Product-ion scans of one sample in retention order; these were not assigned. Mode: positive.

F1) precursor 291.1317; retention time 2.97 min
++++ over 60%: 246.1169,273.2103
+++ 25 to 60%: 101.1396,191.1231,203.0279,209.1175,245.2581,255.0317,272.2603
++ 5 to 25%: 149.0916,151.1039,188.1539,189.0155,226.9306,231.1345,233.2513,234.2680,259.1666

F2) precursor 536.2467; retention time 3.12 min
++++ over 60%: 425.2044
+++ 25 to 60%: 319.1057,518.9861
++ 5 to 25%: 213.0324,281.0379,331.1716,503.1782
+ up to 5%: 225.1140,318.1727,424.3660

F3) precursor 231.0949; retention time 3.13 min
++++ over 60%: 213.2157
+++ 25 to 60%: 204.1596
++ 5 to 25%: 89.0587,100.0778,103.1033,153.1243,187.1821,203.1170

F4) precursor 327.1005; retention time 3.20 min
++++ over 60%: 245.0786,251.0161,309.3224
+++ 25 to 60%: 308.3721,310.3375
++ 5 to 25%: 115.1106,133.0741,167.0743,175.0192,195.1693,203.1804,211.2468,238.2497,246.2833,255.1706,266.3133,267.2489,299.2897

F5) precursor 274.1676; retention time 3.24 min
++++ over 60%: 116.0575,172.0543,213.2515,257.2080
++ 5 to 25%: 90.0701,159.1949,174.1480,185.1771,196.1388,238.1736,239.1754,254.2413,255.2938

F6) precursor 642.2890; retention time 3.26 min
++++ over 60%: 425.1000,437.1389
+++ 25 to 60%: 319.0326,531.1517
++ 5 to 25%: 213.0572,225.0949,331.1193,423.1758,607.1213,623.1781,624.3187,625.2999
+ up to 5%: 353.2167,556.9106,582.6113

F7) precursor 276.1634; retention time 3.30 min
++++ over 60%: 218.2717
+++ 25 to 60%: 220.1796,258.2384,259.2818
++ 5 to 25%: 141.1763,167.1953,171.2144,171.9938,173.1549,191.1343,244.2110,247.2509
+ up to 5%: 106.1323,134.0931

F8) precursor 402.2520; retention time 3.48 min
++++ over 60%: 344.2118
+++ 25 to 60%: 384.3351
++ 5 to 25%: 88.1037,138.0871,244.1074,296.1670,312.2300,314.1263,321.0547,341.3974,349.1100,358.4154,360.1559,370.1426,383.4461,385.2940
+ up to 5%: 239.2351

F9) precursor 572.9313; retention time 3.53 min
++++ over 60%: 318.9472
++ 5 to 25%: 316.9812,317.9966,515.4009,555.2195
+ up to 5%: 388.0161,537.2807

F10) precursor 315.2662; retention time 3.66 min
++++ over 60%: 254.1614,297.2457
++ 5 to 25%: 187.1584,236.1551,254.8082,284.2245
+ up to 5%: 269.2366

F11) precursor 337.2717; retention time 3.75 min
++++ over 60%: 319.2383
+++ 25 to 60%: 119.0922,266.2208,276.1909,278.9548
++ 5 to 25%: 111.0110,144.0999,167.9413,181.1160,238.9534,251.1631,258.2779,273.0462,281.2523,295.2529,301.0349,309.3537,320.1989

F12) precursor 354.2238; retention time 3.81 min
++++ over 60%: 200.1956,336.3281
+++ 25 to 60%: 272.2301,319.3957
++ 5 to 25%: 103.0831,118.1353,190.7761,211.2491,269.0274,273.2596,276.7993,281.2525,295.2077,308.2998,322.1560,330.7660,335.3339,337.2418

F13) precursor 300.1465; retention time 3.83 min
++++ over 60%: 300.1463
++ 5 to 25%: 254.2133
+ up to 5%: 117.8824,167.1049,188.0028,218.9202,255.2166,281.2597,286.8369

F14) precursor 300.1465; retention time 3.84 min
++++ over 60%: 254.1180,281.2072,282.3088
+++ 25 to 60%: 238.2081,255.2393
++ 5 to 25%: 164.0765,169.2012,225.2507,226.2479,239.2259,271.0818,273.8906,283.2639
+ up to 5%: 84.0982,175.1422,218.1153,284.7571

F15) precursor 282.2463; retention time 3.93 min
++++ over 60%: 212.0054,222.2230
+++ 25 to 60%: 100.0274,250.2024,265.2884
++ 5 to 25%: 120.1135,123.0960,138.0989,153.1635,175.1089,197.1649,198.2536,200.0219,208.1769,224.1472,225.2364,237.1704,249.2151

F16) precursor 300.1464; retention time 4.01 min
++++ over 60%: 300.1469
++ 5 to 25%: 238.2186,239.2217
+ up to 5%: 147.9073,174.1834,194.1837,254.2146,268.2671

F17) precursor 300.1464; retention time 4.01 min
++++ over 60%: 238.2551
+++ 25 to 60%: 239.2795
++ 5 to 25%: 254.2906,282.3015,283.2637

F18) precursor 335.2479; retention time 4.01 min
++++ over 60%: 238.2179,274.1948
+++ 25 to 60%: 335.2483
+ up to 5%: 299.2702

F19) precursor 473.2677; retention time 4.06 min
++++ over 60%: 415.1202,455.2768,456.3834
++ 5 to 25%: 240.9808,268.0787,329.2960,353.3088,357.1658,375.1035,379.2606,391.0518,399.3033,401.3420,412.4832,413.7258,416.3726,426.8330,438.3109

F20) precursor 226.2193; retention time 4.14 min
++++ over 60%: 226.2180
+ up to 5%: 100.1130,104.0949,133.1220,138.8732,148.0355,150.1291,155.0869,167.1558,189.2277,194.1558

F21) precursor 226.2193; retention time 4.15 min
++++ over 60%: 166.1420,208.1945,209.1621
+++ 25 to 60%: 86.1135,137.1167,150.1921,180.1763
++ 5 to 25%: 83.1087,112.1217,125.1671,136.0866,142.0825,168.0923,181.1989,193.1663,194.0644
+ up to 5%: 128.9018

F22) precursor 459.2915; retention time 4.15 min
++++ over 60%: 295.2134,401.2595,442.4002
++ 5 to 25%: 239.0960,262.9805,339.3976,369.2704,384.2783,399.3666,427.4330,441.1600
+ up to 5%: 240.9828,297.2782,315.2061

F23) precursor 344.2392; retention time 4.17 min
++++ over 60%: 282.2327,283.2461
++ 5 to 25%: 325.3585,326.2894,327.2802

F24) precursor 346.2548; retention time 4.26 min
++++ over 60%: 284.3016
+++ 25 to 60%: 200.1352,285.2775,327.2802,328.3206
++ 5 to 25%: 119.1591
+ up to 5%: 264.2605

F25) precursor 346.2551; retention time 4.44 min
++++ over 60%: 200.1399,264.2403,284.2374
+++ 25 to 60%: 285.2231,328.3951
++ 5 to 25%: 118.0461,119.1351,146.9669,286.2229,327.4051
+ up to 5%: 102.1086,117.0201,146.0389,265.1526,268.1890,318.0319

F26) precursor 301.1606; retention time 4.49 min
++++ over 60%: 240.2626
+++ 25 to 60%: 255.1846,283.2585
++ 5 to 25%: 175.1326,223.2655,256.2961,282.3466,284.3001
+ up to 5%: 97.1065,182.2329

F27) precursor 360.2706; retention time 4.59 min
++++ over 60%: 200.2370
+++ 25 to 60%: 214.2587,319.0795,342.1895
++ 5 to 25%: 198.1613,311.2977
+ up to 5%: 303.3033,319.7369

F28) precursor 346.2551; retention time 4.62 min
++++ over 60%: 200.1176,328.3683
+++ 25 to 60%: 119.1347,240.2768,241.2204,242.2953,264.1534,285.3011
++ 5 to 25%: 118.1536,147.1320,148.1316,161.1939,197.0475,229.2052,236.2731,243.2906,254.2888,295.2277

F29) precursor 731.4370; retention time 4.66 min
++++ over 60%: 643.4009,671.4170,673.4145
+++ 25 to 60%: 272.7968,295.1802,338.6505,397.7426,429.2043,451.7012,517.9896,533.0852,539.9233,548.6458,649.3671,678.5157,695.5388,699.5698,700.5511

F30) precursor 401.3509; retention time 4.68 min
++++ over 60%: 343.4151
+++ 25 to 60%: 383.4275
++ 5 to 25%: 219.0292,321.3653,327.2497,344.0321
+ up to 5%: 173.1703,271.2651,325.6984,384.2448,392.9357

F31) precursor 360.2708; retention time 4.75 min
++++ over 60%: 200.1047,214.2249
+++ 25 to 60%: 278.2817
++ 5 to 25%: 118.1269,201.1458,299.3649,319.1447,342.2830,343.3006
+ up to 5%: 130.0710,207.1738,261.1487,276.3391,302.2467

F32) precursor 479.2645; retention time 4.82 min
++++ over 60%: 421.1752,479.2701
++ 5 to 25%: 341.3674,351.3935,397.2683,443.2676,450.3359,460.5129,461.3432,462.3430
+ up to 5%: 296.3107,389.3774,419.4086

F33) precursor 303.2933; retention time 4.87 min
++++ over 60%: 242.2399
+++ 25 to 60%: 241.2366
++ 5 to 25%: 240.2337,303.2905
+ up to 5%: 220.9709

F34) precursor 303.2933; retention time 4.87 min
++++ over 60%: 241.2872,242.2942
++ 5 to 25%: 240.2809

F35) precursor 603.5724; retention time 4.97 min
++++ over 60%: 302.2982
+++ 25 to 60%: 301.3397,303.2259
++ 5 to 25%: 241.1826,278.0880,354.2972,513.9753,543.3284,585.4718,586.3796,595.0339
+ up to 5%: 221.2823,247.2320,525.0023,572.7957

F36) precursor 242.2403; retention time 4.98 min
++++ over 60%: 184.1909
++ 5 to 25%: 96.1208,109.1463,198.0977

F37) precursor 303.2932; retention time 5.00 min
++++ over 60%: 241.2795
+++ 25 to 60%: 242.2735
++ 5 to 25%: 240.2741

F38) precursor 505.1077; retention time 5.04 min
++++ over 60%: 487.4744
++ 5 to 25%: 225.1843,244.8869,364.3455,415.4079,417.2262,422.4802,423.2884,429.2959,442.3993,445.1001,446.3379,453.2717,461.3646,476.4968,485.3973,488.4135,505.1110

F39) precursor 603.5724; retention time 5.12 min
++++ over 60%: 301.3216,302.3362
++ 5 to 25%: 240.2658,277.7827,309.3714,323.3907,343.7189,421.1810,521.3108,524.9329,525.5443,542.3856,573.0043,585.6706,586.5286,594.9188
+ up to 5%: 416.1156,485.3485

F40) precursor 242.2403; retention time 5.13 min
++++ over 60%: 184.2194
+++ 25 to 60%: 213.2719
++ 5 to 25%: 166.1998

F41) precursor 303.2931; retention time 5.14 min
++++ over 60%: 242.2400
+++ 25 to 60%: 241.2370
++ 5 to 25%: 240.2336,303.2926

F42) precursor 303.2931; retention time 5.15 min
++++ over 60%: 241.2770,242.2668
+++ 25 to 60%: 240.2916

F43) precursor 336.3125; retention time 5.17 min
++++ over 60%: 319.3081
++ 5 to 25%: 275.2920

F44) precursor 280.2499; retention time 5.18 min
++++ over 60%: 234.2977,262.3226,263.3152
+++ 25 to 60%: 125.1174,206.0687,224.2531,245.1883
++ 5 to 25%: 84.9982,108.0967,135.0852,141.0278,159.1512,216.0044,221.2733,238.1106,244.2264
+ up to 5%: 208.0986

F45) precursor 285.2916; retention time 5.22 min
++++ over 60%: 240.2123
++ 5 to 25%: 241.2979,242.2337,267.1512

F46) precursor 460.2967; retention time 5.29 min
++++ over 60%: 443.3298
+++ 25 to 60%: 442.3117
++ 5 to 25%: 316.1608,327.2049,340.1232,363.2975,380.3685,381.4335,400.2082,402.3561,403.2766,451.2834
+ up to 5%: 365.1873,373.2524,386.2942

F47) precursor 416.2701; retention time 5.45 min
++++ over 60%: 398.2630,399.2880
+++ 25 to 60%: 119.0575,311.2536,336.3515,371.2295
++ 5 to 25%: 88.0414,217.1638,219.0832,235.2543,250.0985,296.2073,339.2012,342.3421,354.2928,363.1660,384.2936,397.4757

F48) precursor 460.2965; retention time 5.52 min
++++ over 60%: 380.3545,443.3391
++ 5 to 25%: 278.1685,303.3105,317.1888,363.3806,401.0124,402.1559,442.4611,448.2906
+ up to 5%: 238.1122

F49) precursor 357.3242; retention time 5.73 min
++++ over 60%: 283.3023,299.2705,339.3265
++ 5 to 25%: 115.0849,121.0991,185.1699,209.0159,247.3020,269.2398,272.2625,285.2547,311.3839,312.3521,315.3376,325.3760,326.3476,338.3069,341.2210

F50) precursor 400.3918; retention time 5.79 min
++++ over 60%: 102.1282
+++ 25 to 60%: 232.1722,233.1748,339.3037
++ 5 to 25%: 101.0068,117.1078,120.0021,125.8768,133.8700,170.9670,179.1283,221.8862,242.8249,359.3651

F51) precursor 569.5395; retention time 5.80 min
++++ over 60%: 487.1916,511.4426,551.3669
+++ 25 to 60%: 283.3018,291.7481,352.9796,369.2723,379.4362,405.4616,430.2704,431.7345,497.3738,497.9759,509.3857,526.9666,534.2275,542.4290,552.4348

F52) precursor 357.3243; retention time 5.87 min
++++ over 60%: 240.2239,285.2920
+++ 25 to 60%: 112.1530,197.0735,197.8951,218.7476,232.8288,265.9613,267.2466,345.0800

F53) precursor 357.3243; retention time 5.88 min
++++ over 60%: 299.2897
++ 5 to 25%: 197.1814,265.2747,283.3214,339.3778

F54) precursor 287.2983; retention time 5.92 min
++++ over 60%: 287.2981
+++ 25 to 60%: 241.2372
++ 5 to 25%: 242.2402
+ up to 5%: 240.2335

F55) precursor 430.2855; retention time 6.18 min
++++ over 60%: 350.3131
++ 5 to 25%: 218.9164,284.2781,333.3819,342.0020,372.4406,412.2709,413.3201
+ up to 5%: 311.2379,320.0254,397.1311

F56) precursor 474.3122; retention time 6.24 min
++++ over 60%: 394.3065,457.4063
++ 5 to 25%: 175.0341,256.0675,307.2666,361.2297,377.3456,383.2496,404.3370,406.9240,415.2958,456.2180
+ up to 5%: 416.2727

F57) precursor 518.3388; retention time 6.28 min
++++ over 60%: 438.3875
+++ 25 to 60%: 417.3798,431.2469,459.2380,500.4134,501.3883
++ 5 to 25%: 153.1539,212.9782,237.2803,240.2754,324.1016,357.2532,382.7820,399.3349,463.4049,482.3869,483.2692,509.9224

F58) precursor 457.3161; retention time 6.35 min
++++ over 60%: 399.3064

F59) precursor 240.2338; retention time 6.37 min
++++ over 60%: 89.0452,133.1502,134.1715,223.1865
+++ 25 to 60%: 154.8788,170.2049,177.1923,180.2160,182.2307,194.2269,225.1781
++ 5 to 25%: 136.1248,151.0634,178.1523,221.2615

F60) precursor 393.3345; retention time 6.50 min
++++ over 60%: 155.0330,195.2148,197.1921,375.4613
+++ 25 to 60%: 196.2018,333.3362
++ 5 to 25%: 135.1758,165.0678,177.2034,179.1690,239.2680,287.3498,335.3826,347.3979,351.2896,361.3244,364.3964,385.2366

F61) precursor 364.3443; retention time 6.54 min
++++ over 60%: 105.0705
+++ 25 to 60%: 260.0217,286.0387,303.2324
++ 5 to 25%: 106.0744,107.1267,118.9958,136.9224,154.9335,181.0655,222.1829,250.8470,250.9084,287.0407,293.9802,318.1772,335.1293

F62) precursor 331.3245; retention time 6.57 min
++++ over 60%: 270.2718
+++ 25 to 60%: 269.2686
++ 5 to 25%: 268.2653,331.3272

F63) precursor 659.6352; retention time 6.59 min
++++ over 60%: 329.1653,330.2614,641.8056,642.5657
+++ 25 to 60%: 175.0880,331.2898,420.8647,449.2115,460.4220,577.1393,631.3871
++ 5 to 25%: 322.1733,442.4299,459.3181,600.2791,613.3231,615.3294,619.8387

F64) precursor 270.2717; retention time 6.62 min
++++ over 60%: 212.1749
+++ 25 to 60%: 241.0932
++ 5 to 25%: 81.1066,95.1238,96.0323,97.1354,109.1193,111.1082,123.0007,124.1499,137.1102,211.2364,213.2029
+ up to 5%: 112.1187,251.1969

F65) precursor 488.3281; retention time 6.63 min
++++ over 60%: 471.4043
++ 5 to 25%: 359.3472,408.2926,409.3067,428.3638,470.3889
+ up to 5%: 183.1969

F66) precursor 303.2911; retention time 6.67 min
++++ over 60%: 107.0710
+++ 25 to 60%: 242.2394
++ 5 to 25%: 92.9510,224.1192,225.0922,235.2802,257.2303,268.2554,273.0836

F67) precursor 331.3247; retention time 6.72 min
++++ over 60%: 270.2715
+++ 25 to 60%: 269.2683
++ 5 to 25%: 115.0872,116.0905,242.2400,268.2648,331.3245
+ up to 5%: 130.0870,148.1175

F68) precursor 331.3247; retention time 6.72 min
++++ over 60%: 269.3182
+++ 25 to 60%: 270.2993
++ 5 to 25%: 115.0944,268.3323
+ up to 5%: 241.2894

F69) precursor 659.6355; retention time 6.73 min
++++ over 60%: 329.3575,330.3718
+++ 25 to 60%: 331.3286,577.3214,641.4247,642.5474
++ 5 to 25%: 177.1942,265.2542,362.3952,381.3174,415.3068,460.4387,508.5130,515.1849,517.3329,564.9682,596.5828,634.5715

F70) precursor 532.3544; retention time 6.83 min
++++ over 60%: 452.3727,515.4091
+++ 25 to 60%: 431.3439,445.4412,514.3773
++ 5 to 25%: 145.1070,165.1107,372.2714,373.2263,391.3432,415.4151,426.1155,428.2897,435.3359,447.7919,471.5351,475.1815,516.3729

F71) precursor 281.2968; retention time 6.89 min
++++ over 60%: 263.3081
++ 5 to 25%: 111.1016,154.1468,197.1934,199.0913,205.1852,207.2523,211.1859,225.1620,235.2038,264.3141
+ up to 5%: 129.1007,161.1997,165.1953,218.0140

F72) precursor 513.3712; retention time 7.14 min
++++ over 60%: 375.2441,455.2620
++ 5 to 25%: 374.0460,453.1836,454.4281,495.3799,496.3805

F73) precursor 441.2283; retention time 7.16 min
++++ over 60%: 432.0871
++ 5 to 25%: 315.1644,327.0139,432.8507
+ up to 5%: 424.4370

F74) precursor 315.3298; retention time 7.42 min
++++ over 60%: 315.3295
+++ 25 to 60%: 269.2685,270.2716
+ up to 5%: 268.2656

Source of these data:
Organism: Homo sapiens
Mass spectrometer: LTQ Orbitrap Velos
Study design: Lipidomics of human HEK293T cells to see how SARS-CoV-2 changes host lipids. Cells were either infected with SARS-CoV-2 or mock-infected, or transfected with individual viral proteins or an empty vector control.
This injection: treatment: viral protein NSP4 plasmid; strain: HEK293T; time: 48 h; material: cells
Data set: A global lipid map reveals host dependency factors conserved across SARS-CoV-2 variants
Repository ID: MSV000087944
